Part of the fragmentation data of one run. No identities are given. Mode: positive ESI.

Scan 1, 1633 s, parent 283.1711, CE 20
strong (>30%): 41.0379 45.0325 55.0537 85.1026 119.0061 224.0969
medium (5-30%): 42.0887 42.3828 45.0377 46.0347 57.0685 67.8498 69.2347 73.1413 89.0616 106.4178 162.9062 177.0461 197.9630 205.1192 239.1451 241.8897

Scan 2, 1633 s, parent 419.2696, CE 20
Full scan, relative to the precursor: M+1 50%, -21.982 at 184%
strong (>30%): 67.0529 83.9279 359.2169 419.2700
medium (5-30%): 161.0540 180.2310 252.3156 278.7120 310.9111 330.0706 417.7649

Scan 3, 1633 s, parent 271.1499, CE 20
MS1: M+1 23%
strong (>30%): 102.9447 132.9008
medium (5-30%): 45.9460 92.1127 103.8570 140.1690 178.0768 197.8646

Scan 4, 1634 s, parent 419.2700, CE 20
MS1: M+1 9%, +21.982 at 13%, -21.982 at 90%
strong (>30%): 43.0567 419.2730
weak (<5%): 90.0846 127.8934 148.0628 155.9332 304.0816 314.3348 330.3990 337.2363 358.0286 371.8213 372.6552

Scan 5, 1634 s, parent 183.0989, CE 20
strong (>30%): 68.9805
medium (5-30%): 45.9204 55.0599 68.0046 88.0084

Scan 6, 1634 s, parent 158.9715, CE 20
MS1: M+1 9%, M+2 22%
strong (>30%): 61.2816 67.1133 70.0942 70.9563 80.0349 84.3665

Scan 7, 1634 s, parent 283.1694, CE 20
strong (>30%): 45.0330 55.0534 57.0319 89.0580 133.0803
medium (5-30%): 43.0528 52.0158 83.0824 109.1001 134.0865 267.1141
weak (<5%): 43.6040 43.6590 84.8147 89.7507 97.9497 152.0365 174.4668 231.1487 271.0536

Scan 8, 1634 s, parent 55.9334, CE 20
strong (>30%): 55.9356
medium (5-30%): 40.8719

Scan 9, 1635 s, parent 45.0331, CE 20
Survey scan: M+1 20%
strong (>30%): 40.8338

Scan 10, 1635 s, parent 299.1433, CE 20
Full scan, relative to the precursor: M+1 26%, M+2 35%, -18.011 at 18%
strong (>30%): 43.0617 55.9339 89.0593 179.0618
medium (5-30%): 47.0089 137.8748

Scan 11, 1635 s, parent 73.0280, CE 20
strong (>30%): 55.9401
medium (5-30%): 45.8650 55.7173 58.4267 58.6239 70.1364

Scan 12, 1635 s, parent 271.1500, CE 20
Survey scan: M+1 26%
strong (>30%): 41.0371 55.9340 97.9634 121.0619 150.9972 174.9926 194.9857 196.1089 201.0097 265.0654
medium (5-30%): 97.9466 130.9510 241.8802

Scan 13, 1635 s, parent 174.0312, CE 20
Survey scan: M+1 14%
strong (>30%): 43.4847 46.1102 48.1014 53.6187 57.0485 61.1070 67.0875 75.8038 77.1287 102.2106 121.9457 133.5065 140.5452 140.8099

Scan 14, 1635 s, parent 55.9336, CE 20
strong (>30%): 40.5831 45.2656 55.9331

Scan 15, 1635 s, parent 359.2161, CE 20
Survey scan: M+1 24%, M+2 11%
strong (>30%): 43.0547 359.2127
medium (5-30%): 65.0638 68.9619 109.0260 110.9349 127.0665 176.0836 186.1811 255.0520 269.8987 338.9009

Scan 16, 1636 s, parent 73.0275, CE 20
strong (>30%): 55.9337
medium (5-30%): 41.5723 52.1193 53.3233 59.1183 62.7122

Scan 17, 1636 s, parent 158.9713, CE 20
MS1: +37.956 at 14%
strong (>30%): 55.9335 56.9427 56.9632
medium (5-30%): 40.9825 114.8862

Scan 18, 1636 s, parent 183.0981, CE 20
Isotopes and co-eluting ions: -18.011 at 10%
strong (>30%): 76.5899 93.2051 107.0413 181.5712

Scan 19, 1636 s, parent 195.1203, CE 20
strong (>30%): 45.9630 48.2170 62.2823 86.3209 92.1007 116.7706 146.6319 173.0786 176.2525

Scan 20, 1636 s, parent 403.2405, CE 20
strong (>30%): 403.2403
medium (5-30%): 45.0322 54.9783 124.9546 156.1138 177.1530 216.8229 296.1475 308.0545 336.3422 361.7706 397.9155

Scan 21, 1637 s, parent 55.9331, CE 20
strong (>30%): 55.9351

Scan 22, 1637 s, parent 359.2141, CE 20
strong (>30%): 120.0008 207.9414 207.9866 240.8548 297.8939
medium (5-30%): 91.9680 177.1258 185.1296 187.0292 241.8606 259.0711 292.7224

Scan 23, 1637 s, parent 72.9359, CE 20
strong (>30%): 42.3102 49.0588 52.4717 57.4672 61.3038

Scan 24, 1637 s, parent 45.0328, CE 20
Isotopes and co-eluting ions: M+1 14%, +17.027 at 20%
strong (>30%): 42.5641

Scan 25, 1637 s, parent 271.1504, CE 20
strong (>30%): 211.1390 254.2438 255.2482
medium (5-30%): 51.0155 175.9710 250.1259 256.8648

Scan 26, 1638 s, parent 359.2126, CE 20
strong (>30%): 57.0736 208.9800 359.2099
medium (5-30%): 44.0389 65.9262 107.9359 118.1025 136.1271 283.7144 301.9368 313.3603 353.6879 354.7232

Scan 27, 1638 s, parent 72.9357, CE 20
strong (>30%): 55.9336
medium (5-30%): 50.5228 54.6711 56.9338 66.3224

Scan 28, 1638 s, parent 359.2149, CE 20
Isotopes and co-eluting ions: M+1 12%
strong (>30%): 45.0342 61.0393
medium (5-30%): 151.1308 176.1858 186.8401 190.8314 237.1292 301.1368 342.9638 343.1734 359.2179

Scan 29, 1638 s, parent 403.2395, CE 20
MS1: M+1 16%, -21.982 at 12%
strong (>30%): 403.2420
medium (5-30%): 48.0077 60.8910 79.9337 84.0319 88.0084 176.0314 224.2285 226.1791 296.9541 341.8470 372.0638 398.9446

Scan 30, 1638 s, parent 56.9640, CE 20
strong (>30%): 55.9571 56.0484 57.9338
medium (5-30%): 78.3231 82.4517 109.1920 116.9609 127.7086 155.8940 230.1557 242.8540 246.3396 251.5921 287.0706 289.0125 301.0034 301.2161 301.9203 302.5433 309.0350 393.1331 416.4039 432.5423 538.8177 541.0016

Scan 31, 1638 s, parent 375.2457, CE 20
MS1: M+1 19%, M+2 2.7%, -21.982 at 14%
strong (>30%): 375.2458
medium (5-30%): 46.0677
weak (<5%): 101.9565 104.1423 163.0989 196.0954 213.9741 246.9567 260.9973 306.8946 334.3562

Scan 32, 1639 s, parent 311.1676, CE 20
strong (>30%): 133.0820 214.0679 274.0865
medium (5-30%): 42.0703 47.9380 56.9631 59.0296 61.9045 128.1353 183.0143 235.2771 237.9364 244.7781 304.8934

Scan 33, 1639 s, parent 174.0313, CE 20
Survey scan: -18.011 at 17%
strong (>30%): 73.0728 77.0817 127.0612 132.9731

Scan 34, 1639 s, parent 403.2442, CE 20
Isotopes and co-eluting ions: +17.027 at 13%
strong (>30%): 203.8733 314.8926 403.2414
medium (5-30%): 63.8901 162.0028 196.9636 225.0058 232.8315 243.9010 296.9540 303.7528 319.9608 329.7908 360.9251 380.2759 388.2618

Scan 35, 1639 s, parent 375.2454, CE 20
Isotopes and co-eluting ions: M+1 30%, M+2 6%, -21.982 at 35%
strong (>30%): 375.2443
medium (5-30%): 52.9988 157.0621 271.8589
weak (<5%): 111.0475 119.0576 174.1783 195.1106 218.1789 278.9272 285.8762 347.9005

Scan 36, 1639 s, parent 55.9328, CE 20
strong (>30%): 55.9336 55.9898

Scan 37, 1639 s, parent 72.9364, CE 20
strong (>30%): 55.9312
medium (5-30%): 45.2170 46.7012 49.5267

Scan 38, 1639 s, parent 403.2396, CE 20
strong (>30%): 45.0331 111.9832 403.2410
medium (5-30%): 233.1795 260.8551 364.1181 378.6655

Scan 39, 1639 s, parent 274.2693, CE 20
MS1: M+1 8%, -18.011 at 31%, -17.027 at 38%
strong (>30%): 57.9316 104.0561 106.1245 117.9796 163.0227 239.0967

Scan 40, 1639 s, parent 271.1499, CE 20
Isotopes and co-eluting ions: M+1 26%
strong (>30%): 73.9503 91.0512 168.9474 210.1224
medium (5-30%): 45.0259 57.0694 61.0210 81.9202 93.9410 124.0094 154.9789 172.8120 197.9530 198.7809 204.8360 230.0413 230.8238 247.9086

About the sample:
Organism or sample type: Homo sapiens
Mass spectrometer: Bruker TIMS tof MS
Material: urine
Extract: untreated raw urine
Sample: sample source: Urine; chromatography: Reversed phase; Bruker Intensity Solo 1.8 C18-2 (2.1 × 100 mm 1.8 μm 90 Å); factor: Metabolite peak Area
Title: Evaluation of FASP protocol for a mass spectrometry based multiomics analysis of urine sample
